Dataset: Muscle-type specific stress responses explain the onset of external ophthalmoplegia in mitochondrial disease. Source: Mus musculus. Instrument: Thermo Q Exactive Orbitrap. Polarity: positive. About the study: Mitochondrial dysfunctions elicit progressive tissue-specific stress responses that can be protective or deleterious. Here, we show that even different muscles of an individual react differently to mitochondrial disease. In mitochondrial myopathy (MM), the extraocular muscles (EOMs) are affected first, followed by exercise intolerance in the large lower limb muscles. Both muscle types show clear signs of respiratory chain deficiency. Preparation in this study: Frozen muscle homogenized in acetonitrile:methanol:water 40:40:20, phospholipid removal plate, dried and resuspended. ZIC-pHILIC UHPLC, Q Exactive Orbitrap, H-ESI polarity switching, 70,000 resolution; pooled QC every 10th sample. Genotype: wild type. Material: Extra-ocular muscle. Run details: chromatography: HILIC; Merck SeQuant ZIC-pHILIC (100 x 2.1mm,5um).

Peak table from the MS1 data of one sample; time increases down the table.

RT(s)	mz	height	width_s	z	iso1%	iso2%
6	167.154	3.2e5	23	-	-	-
27	56.050	1.8e5	127	-	-	-
29	104.071	1.0e6	5	-	-	-
35	82.053	1.2e6	29	-	-	-
51	104.071	1.3e6	24	-	-	-
58	104.071	1.5e6	5	-	-	-
65	313.176	1.1e5	116	-	-	-
67	256.165	1.5e5	114	-	-	-
71	104.071	2.1e6	13	-	-	-
71	239.139	1.7e6	105	1	14	-
71	114.066	1.5e6	53	-	-	-
71	82.053	1.4e6	33	-	-	-
71	88.076	1.1e6	57	-	-	-
71	100.076	5.8e5	115	1	6	-
71	144.982	4.0e5	61	-	-	-
71	146.980	2.0e5	105	-	-	-
71	193.134	1.9e5	101	-	-	-
73	228.232	1.1e5	111	-	-	-
75	72.081	3.9e5	44	-	-	-
75	136.022	3.5e5	52	-	-	-
75	186.222	2.5e5	91	1	15	-
85	86.060	1.6e5	105	-	-	-
87	104.071	1.6e6	16	-	-	-
90	104.071	1.7e6	5	-	-	-
91	250.051	5.2e5	98	1	8	-
100	83.060	2.1e6	11	-	-	-
100	104.071	1.6e6	12	-	-	-
100	119.090	4.9e5	66	-	-	-
103	234.077	4.0e5	98	-	-	-
103	144.982	3.6e5	43	1	6	-
109	104.071	1.5e6	13	-	-	-
109	81.045	3.6e5	33	-	-	-
119	715.333	4.5e5	7	2	91	-
119	801.369	3.0e5	7	2	88	-
119	779.356	2.2e5	8	2	68	-
119	693.319	1.7e5	9	2	87	-
119	629.296	1.6e5	6	2	71	-
119	384.581	1.3e5	7	-	-	-
120	290.189	3.0e5	7	3	66	-
120	440.267	1.9e5	11	-	-	-
120	785.352	1.5e5	7	1	52	-
120	532.350	1.1e5	5	-	-	-
121	742.499	1.5e6	11	1	51	16
121	79.494	5.4e5	5	-	-	-
121	492.323	4.4e5	14	1	28	-
121	708.511	3.4e5	11	1	46	-
121	350.207	3.0e5	7	2	47	-
121	488.324	1.3e5	11	-	-	-
121	484.788	1.1e5	7	-	-	-
122	491.796	1.6e5	6	-	-	-
122	800.504	1.4e5	8	-	-	-
124	434.780	5.0e5	12	2	64	-
124	460.293	3.7e5	13	-	-	-
124	515.289	3.4e5	13	-	-	-
124	444.404	3.2e5	14	-	-	-
124	610.184	3.1e5	13	-	-	-
124	357.214	2.9e5	8	-	-	-
124	582.370	2.4e5	8	-	-	-
124	75.719	1.5e5	6	-	-	-
124	383.315	1.0e5	6	-	-	-
125	293.191	7.2e5	10	-	-	-
125	141.066	6.4e5	16	-	-	-
125	79.385	4.3e5	9	-	-	-
125	416.267	4.1e5	15	-	-	-
125	75.608	3.2e5	10	-	-	-
125	427.378	3.2e5	15	-	-	-
125	736.542	2.6e5	10	-	-	-
125	755.494	2.0e5	7	-	-	-
125	79.606	1.9e5	7	-	-	-
125	476.328	1.5e5	7	-	-	-
126	159.076	1.5e6	20	-	-	-
126	79.494	1.1e6	13	-	-	-
126	730.463	9.2e5	16	1	40	-
126	419.315	6.2e5	17	-	-	-
126	529.255	5.3e5	13	1	45	-
126	307.129	4.2e5	16	-	-	-
126	441.788	3.2e5	14	2	83	-
126	473.318	3.1e5	10	-	-	-
126	355.321	2.7e5	14	-	-	-
126	399.347	2.3e5	10	-	-	-
126	484.400	2.2e5	7	-	-	-
126	530.347	2.1e5	7	-	-	-
126	59.573	2.0e5	9	-	-	-
126	61.592	1.9e5	7	-	-	-
127	391.284	1.3e6	24	-	-	-
127	327.289	1.1e6	16	1	18	-
127	473.191	1.0e6	13	1	28	-
127	724.338	9.7e5	15	1	41	-
127	607.390	9.3e5	12	1	49	-
127	344.316	8.6e5	34	-	-	-
127	746.458	8.2e5	13	1	36	-
127	282.251	7.4e5	22	-	-	-
127	712.452	7.1e5	10	1	40	-
127	79.607	6.3e5	17	-	-	-
127	371.315	5.8e5	19	-	-	-
127	462.146	5.2e5	16	1	43	-
127	585.317	5.0e5	15	-	-	-
127	178.615	4.3e5	14	-	-	-
127	300.700	3.2e5	5	-	-	-
127	598.495	2.8e5	10	-	-	-
127	353.305	2.4e5	8	-	-	-
127	596.480	2.3e5	6	-	-	-
127	433.331	1.9e5	8	-	-	-
127	416.373	1.9e5	13	-	-	-
127	430.389	1.5e5	7	-	-	-
128	636.592	5.5e5	10	-	-	-
128	603.486	3.9e5	10	-	-	-
128	435.298	2.9e5	9	-	-	-
128	360.320	2.4e5	9	-	-	-
128	383.399	2.4e5	7	-	-	-
128	531.408	2.3e5	10	-	-	-
128	369.300	1.9e5	8	-	-	-
128	235.242	1.7e5	7	-	-	-
129	253.253	1.0e6	20	1	24	-
129	677.683	8.7e5	21	-	-	-
129	585.375	8.3e5	15	1	28	-
129	314.241	6.0e5	14	-	-	-
129	358.295	5.0e5	17	-	-	-
129	341.269	4.8e5	14	-	-	-
129	706.328	4.3e5	9	-	-	-
129	570.458	2.3e5	8	-	-	-
129	604.442	2.2e5	7	-	-	-
129	356.316	2.1e5	9	-	-	-
129	353.353	2.1e5	5	-	-	-
129	219.168	1.9e5	10	-	-	-
131	408.279	1.8e6	24	-	-	-
131	416.228	1.6e6	15	1	24	-
131	303.231	1.2e6	17	-	-	-
131	351.289	3.0e5	8	-	-	-
131	511.303	2.6e5	13	-	-	-
132	366.373	8.9e5	22	-	-	-
132	444.332	7.4e5	16	1	31	-
132	680.312	5.3e5	12	-	-	-
132	363.253	5.3e5	19	-	-	-
132	385.274	5.1e5	17	-	-	-
132	447.348	4.2e5	19	-	-	-
132	421.335	2.9e5	9	-	-	-
133	534.255	2.1e6	20	1	29	-
133	391.326	9.9e5	16	-	-	-
133	458.347	9.8e5	21	-	-	-
133	393.313	8.3e5	23	-	-	-
133	502.374	8.2e5	19	1	32	-
133	341.305	6.4e5	21	-	-	-
133	504.321	5.4e5	17	-	-	-
133	305.160	4.4e5	14	-	-	-
133	388.307	4.4e5	19	-	-	-
133	526.431	4.1e5	12	-	-	-
133	424.363	4.1e5	15	-	-	-
133	768.364	4.0e5	8	-	-	-
133	403.233	3.6e5	9	-	-	-
133	307.263	3.6e5	9	-	-	-
133	510.318	3.5e5	10	-	-	-
133	299.162	3.5e5	7	-	-	-
133	378.264	3.5e5	13	-	-	-
133	468.389	3.3e5	14	-	-	-
133	348.275	3.2e5	9	-	-	-
133	580.530	3.0e5	9	-	-	-
133	293.693	2.7e5	14	-	-	-
133	458.311	2.6e5	10	-	-	-
134	410.277	1.2e6	23	1	19	-
134	450.379	1.1e6	20	-	-	-
134	381.202	6.3e5	14	-	-	-
134	343.284	5.5e5	17	-	-	-
134	482.405	5.1e5	10	-	-	-
134	546.400	4.9e5	16	-	-	-
134	337.273	4.8e5	13	-	-	-
134	322.186	4.5e5	20	-	-	-
134	334.295	4.3e5	12	-	-	-
134	372.311	3.2e5	13	-	-	-
134	442.316	2.8e5	10	-	-	-
135	344.280	2.0e6	22	-	-	-
135	376.342	1.8e6	26	1	24	-
135	485.290	1.3e6	21	1	24	-
135	295.263	1.1e6	23	-	-	-
135	344.243	8.9e5	23	-	-	-
135	430.244	8.2e5	21	-	-	-
135	414.321	8.2e5	20	-	-	-
135	570.283	6.2e5	15	-	-	-
135	325.274	5.9e5	24	-	-	-
135	422.348	5.7e5	20	-	-	-
135	356.288	5.6e5	16	-	-	-
135	623.349	4.8e5	15	-	-	-
135	404.301	4.8e5	12	-	-	-
135	621.334	4.4e5	16	-	-	-
135	337.201	4.2e5	17	-	-	-
135	309.279	4.0e5	21	-	-	-
135	415.342	3.9e5	8	-	-	-
135	376.260	3.2e5	9	-	-	-
135	429.321	3.2e5	9	-	-	-
136	334.310	1.0e6	26	-	-	-
136	393.286	1.0e6	20	-	-	-
136	375.311	1.0e6	20	-	-	-
136	298.246	8.9e5	20	-	-	-
136	360.310	8.5e5	23	-	-	-
136	372.274	5.7e5	27	-	-	-
136	243.196	5.5e5	19	-	-	-
136	362.254	5.5e5	12	-	-	-
136	396.260	4.8e5	12	-	-	-
137	346.295	1.8e6	21	-	-	-
137	277.216	1.5e6	23	-	-	-
